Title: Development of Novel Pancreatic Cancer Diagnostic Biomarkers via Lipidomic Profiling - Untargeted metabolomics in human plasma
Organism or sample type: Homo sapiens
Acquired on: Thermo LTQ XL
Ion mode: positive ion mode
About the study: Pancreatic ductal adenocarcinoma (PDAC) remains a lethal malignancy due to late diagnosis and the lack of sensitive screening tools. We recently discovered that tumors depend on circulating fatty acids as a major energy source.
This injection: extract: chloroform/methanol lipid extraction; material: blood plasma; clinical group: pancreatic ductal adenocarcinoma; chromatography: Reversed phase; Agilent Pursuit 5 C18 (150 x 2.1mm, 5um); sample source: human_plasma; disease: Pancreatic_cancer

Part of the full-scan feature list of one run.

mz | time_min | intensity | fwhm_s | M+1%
121.121 | 0.51 | 3.5e7 | 24 | -
121.121 | 0.69 | 4.0e7 | 5 | -
103.111 | 0.77 | 1.8e7 | 4 | -
191.022 | 0.84 | 3.5e5 | 8 | -
121.121 | 0.86 | 3.9e7 | 4 | -
121.121 | 1.00 | 4.2e7 | 6 | -
185.116 | 1.01 | 4.2e5 | 6 | -
121.122 | 1.04 | 4.6e7 | 7 | -
103.111 | 1.04 | 2.1e7 | 20 | -
162.112 | 1.10 | 1.8e6 | 2 | -
279.218 | 1.11 | 1.1e7 | 6 | 39
203.052 | 1.11 | 8.5e6 | 10 | -
258.213 | 1.11 | 6.5e6 | 7 | 36
80.947 | 1.11 | 1.8e6 | 4 | -
96.921 | 1.11 | 1.2e6 | 2 | -
116.070 | 1.11 | 1.4e6 | 8 | -
557.429 | 1.12 | 1.9e6 | 4 | -
118.086 | 1.14 | 2.6e6 | 14 | -
281.171 | 1.14 | 2.6e6 | 18 | -
83.046 | 1.16 | 1.0e7 | 13 | -
219.025 | 1.17 | 3.7e6 | 11 | -
115.036 | 1.17 | 1.5e6 | 11 | -
140.067 | 1.17 | 1.3e6 | 5 | -
90.976 | 1.20 | 4.4e6 | 11 | -
106.950 | 1.20 | 1.6e6 | 10 | -
135.002 | 1.20 | 1.1e6 | 7 | -
158.963 | 1.23 | 3.0e6 | 10 | -
226.950 | 1.23 | 2.6e6 | 9 | -
242.924 | 1.23 | 1.6e6 | 8 | -
174.937 | 1.23 | 1.1e6 | 6 | -
157.083 | 1.27 | 2.4e6 | 16 | -
132.101 | 1.29 | 3.9e6 | 16 | -
166.085 | 1.30 | 1.5e6 | 14 | -
205.096 | 1.30 | 9.4e5 | 4 | -
245.114 | 1.37 | 1.1e6 | 5 | -
205.074 | 1.40 | 1.6e6 | 86 | -
145.016 | 1.40 | 1.3e6 | 89 | -
324.190 | 1.45 | 8.9e5 | 2 | -
229.140 | 1.47 | 6.7e6 | 12 | -
207.158 | 1.47 | 6.8e6 | 5 | -
224.184 | 1.47 | 2.7e6 | 6 | -
359.202 | 1.51 | 2.4e6 | 5 | -
391.228 | 1.51 | 2.0e6 | 4 | -
121.122 | 1.54 | 4.1e7 | 17 | -
83.046 | 1.58 | 7.2e5 | 8 | -
373.218 | 1.62 | 8.3e5 | 4 | -
405.244 | 1.62 | 1.2e6 | 4 | -
376.257 | 1.73 | 3.3e7 | 9 | 24
393.284 | 1.73 | 2.5e7 | 10 | 22
398.239 | 1.73 | 8.4e6 | 19 | 21
121.122 | 1.77 | 4.7e7 | 20 | 7
103.111 | 1.77 | 2.2e7 | 119 | -
61.064 | 1.77 | 1.5e7 | 70 | -
79.075 | 1.77 | 5.3e6 | 62 | -
419.259 | 1.82 | 7.5e5 | 4 | -
104.114 | 1.86 | 1.5e6 | 118 | -
286.142 | 1.92 | 1.6e6 | 7 | -
185.116 | 1.92 | 4.4e5 | 37 | -
62.068 | 2.06 | 5.9e5 | 41 | -
121.124 | 2.10 | 5.1e5 | 2 | -
121.121 | 2.20 | 4.8e7 | 75 | -
135.101 | 2.23 | 1.4e6 | 92 | -
195.035 | 2.23 | 5.0e5 | 33 | -
157.083 | 2.24 | 8.2e5 | 56 | -
149.116 | 2.25 | 4.6e5 | 34 | -
189.096 | 2.29 | 4.5e5 | 21 | -
260.230 | 2.31 | 9.1e5 | 4 | -
244.226 | 2.37 | 4.7e5 | 8 | -
191.178 | 2.37 | 4.0e5 | 7 | -
249.181 | 2.38 | 5.1e5 | 8 | -
199.168 | 2.42 | 6.8e5 | 38 | -
219.194 | 2.53 | 6.2e5 | 6 | -
245.174 | 2.54 | 4.8e5 | 5 | -
241.176 | 2.54 | 4.0e5 | 2 | -
274.273 | 2.74 | 6.4e5 | 6 | -
301.215 | 2.77 | 3.9e6 | 9 | 21
341.207 | 2.77 | 1.8e6 | 10 | -
336.252 | 2.77 | 6.8e5 | 8 | -
325.214 | 2.81 | 1.3e6 | 14 | -
365.207 | 2.82 | 1.3e6 | 15 | -
313.142 | 2.87 | 1.2e6 | 5 | -
259.189 | 2.88 | 2.2e7 | 7 | 15
281.171 | 2.88 | 7.9e6 | 7 | 14
276.215 | 2.88 | 2.2e6 | 7 | -
185.116 | 2.88 | 1.8e6 | 7 | -
288.288 | 2.91 | 4.2e6 | 11 | -
279.158 | 2.92 | 8.1e6 | 7 | 17
205.084 | 2.92 | 2.4e6 | 7 | -
301.140 | 2.94 | 3.7e6 | 7 | -
149.022 | 2.95 | 1.9e6 | 7 | -
360.251 | 2.95 | 2.3e6 | 6 | -
365.207 | 2.96 | 1.6e6 | 6 | -
260.229 | 3.01 | 1.0e6 | 3 | -
135.101 | 3.02 | 9.3e5 | 18 | -
145.016 | 3.03 | 6.5e5 | 10 | -
200.200 | 3.05 | 6.3e5 | 3 | -
393.309 | 3.07 | 3.5e7 | 6 | 25
415.291 | 3.07 | 2.3e6 | 6 | -
205.074 | 3.07 | 8.0e5 | 13 | -
279.231 | 3.17 | 1.0e6 | 4 | -
288.288 | 3.18 | 2.3e6 | 8 | -
290.283 | 3.21 | 4.4e6 | 9 | 20
273.205 | 3.22 | 7.8e5 | 3 | -
309.202 | 3.26 | 1.4e7 | 6 | 17
199.168 | 3.27 | 2.5e7 | 5 | 13
287.220 | 3.27 | 2.1e7 | 5 | 17
304.247 | 3.27 | 1.5e7 | 6 | 17
111.116 | 3.27 | 5.6e6 | 5 | -
247.225 | 3.32 | 1.2e6 | 4 | -
281.171 | 3.35 | 9.8e5 | 24 | -
145.016 | 3.35 | 4.4e5 | 8 | -
329.257 | 3.38 | 1.0e6 | 4 | -
260.192 | 3.38 | 5.9e5 | 25 | -
205.074 | 3.39 | 4.8e5 | 8 | -
157.083 | 3.39 | 4.4e5 | 9 | -
195.035 | 3.39 | 4.1e5 | 7 | -
303.230 | 3.39 | 5.8e5 | 6 | -
135.101 | 3.47 | 7.9e5 | 82 | -
490.288 | 3.47 | 4.5e5 | 3 | -
468.306 | 3.48 | 2.1e6 | 5 | 22
542.322 | 3.49 | 5.7e5 | 3 | -
301.215 | 3.52 | 2.2e6 | 4 | -
323.197 | 3.52 | 1.2e6 | 4 | -
318.241 | 3.52 | 8.6e5 | 4 | -
285.241 | 3.52 | 5.3e5 | 6 | -
304.247 | 3.52 | 5.0e5 | 5 | -
309.202 | 3.52 | 4.8e5 | 4 | -
303.231 | 3.54 | 1.2e6 | 4 | -
343.223 | 3.54 | 6.9e5 | 3 | -
157.083 | 3.57 | 3.8e5 | 4 | -
316.319 | 3.58 | 7.0e5 | 21 | -
516.304 | 3.60 | 6.7e5 | 4 | -
494.321 | 3.60 | 3.1e6 | 5 | 25
228.231 | 3.68 | 1.2e6 | 4 | -
568.337 | 3.72 | 1.4e6 | 4 | -
275.256 | 3.72 | 4.4e5 | 3 | -
482.321 | 3.73 | 6.2e5 | 3 | -
544.337 | 3.74 | 2.5e6 | 5 | 29
520.337 | 3.78 | 1.1e7 | 5 | 28
200.200 | 3.78 | 9.7e5 | 4 | -
542.319 | 3.78 | 8.8e5 | 5 | -
303.231 | 3.80 | 8.2e6 | 4 | 21
285.220 | 3.80 | 1.2e6 | 4 | -
325.212 | 3.81 | 2.1e6 | 4 | -
320.257 | 3.81 | 1.9e6 | 4 | -
267.209 | 3.81 | 8.7e5 | 3 | -
317.246 | 3.84 | 7.3e5 | 2 | -
344.256 | 3.88 | 1.1e7 | 3 | 21
327.230 | 3.88 | 7.5e6 | 3 | 24
349.212 | 3.88 | 4.0e6 | 3 | 18
316.319 | 3.89 | 1.6e6 | 6 | -
199.168 | 3.93 | 2.8e5 | 6 | -
518.319 | 3.95 | 1.4e6 | 12 | 23
496.337 | 3.99 | 2.3e7 | 7 | 27
454.290 | 4.01 | 3.9e5 | 2 | -
280.262 | 4.04 | 1.5e6 | 5 | -
522.353 | 4.06 | 7.8e6 | 5 | 29
242.246 | 4.06 | 7.6e5 | 3 | -
544.335 | 4.08 | 6.9e5 | 4 | -
195.035 | 4.08 | 2.8e5 | 6 | -
121.121 | 4.10 | 2.3e7 | 46 | -
372.309 | 4.11 | 1.5e6 | 4 | -
377.264 | 4.11 | 9.3e5 | 3 | -
281.171 | 4.12 | 4.6e5 | 10 | -
304.298 | 4.12 | 3.9e5 | 3 | -
214.252 | 4.13 | 7.3e5 | 7 | -
343.319 | 4.14 | 1.0e6 | 12 | -
480.342 | 4.15 | 2.6e6 | 4 | 26
325.308 | 4.15 | 1.6e6 | 10 | -
278.244 | 4.17 | 1.1e6 | 3 | -
256.262 | 4.17 | 1.0e7 | 4 | 17
365.301 | 4.17 | 5.5e5 | 6 | -
510.353 | 4.21 | 1.6e6 | 5 | -
482.358 | 4.24 | 2.3e6 | 4 | -
282.278 | 4.26 | 1.9e7 | 5 | 20
304.260 | 4.26 | 2.8e6 | 4 | -
228.231 | 4.28 | 9.4e6 | 4 | 16
270.278 | 4.28 | 7.5e5 | 3 | -
346.272 | 4.30 | 7.2e5 | 3 | -
353.264 | 4.32 | 1.2e6 | 9 | -
508.374 | 4.33 | 1.0e6 | 4 | -
331.283 | 4.33 | 8.5e5 | 3 | -
348.309 | 4.33 | 6.5e5 | 3 | -
230.247 | 4.34 | 1.8e6 | 8 | -
374.325 | 4.37 | 7.9e5 | 2 | -
379.280 | 4.37 | 6.0e5 | 2 | -
546.351 | 4.39 | 2.8e6 | 4 | 24
524.368 | 4.42 | 1.0e7 | 6 | 28
298.309 | 4.47 | 2.4e6 | 3 | -
318.314 | 4.47 | 7.3e5 | 8 | -
199.168 | 4.47 | 2.7e5 | 5 | -
242.246 | 4.51 | 2.2e6 | 4 | 16
316.319 | 4.51 | 5.3e5 | 10 | -
270.278 | 4.54 | 5.2e6 | 4 | 18
292.259 | 4.54 | 4.7e5 | 2 | -
324.325 | 4.55 | 3.1e5 | 2 | -
260.192 | 4.58 | 3.1e5 | 9 | -
281.171 | 4.59 | 3.5e5 | 8 | -
284.293 | 4.63 | 5.3e6 | 4 | 21
306.275 | 4.63 | 2.2e6 | 3 | -
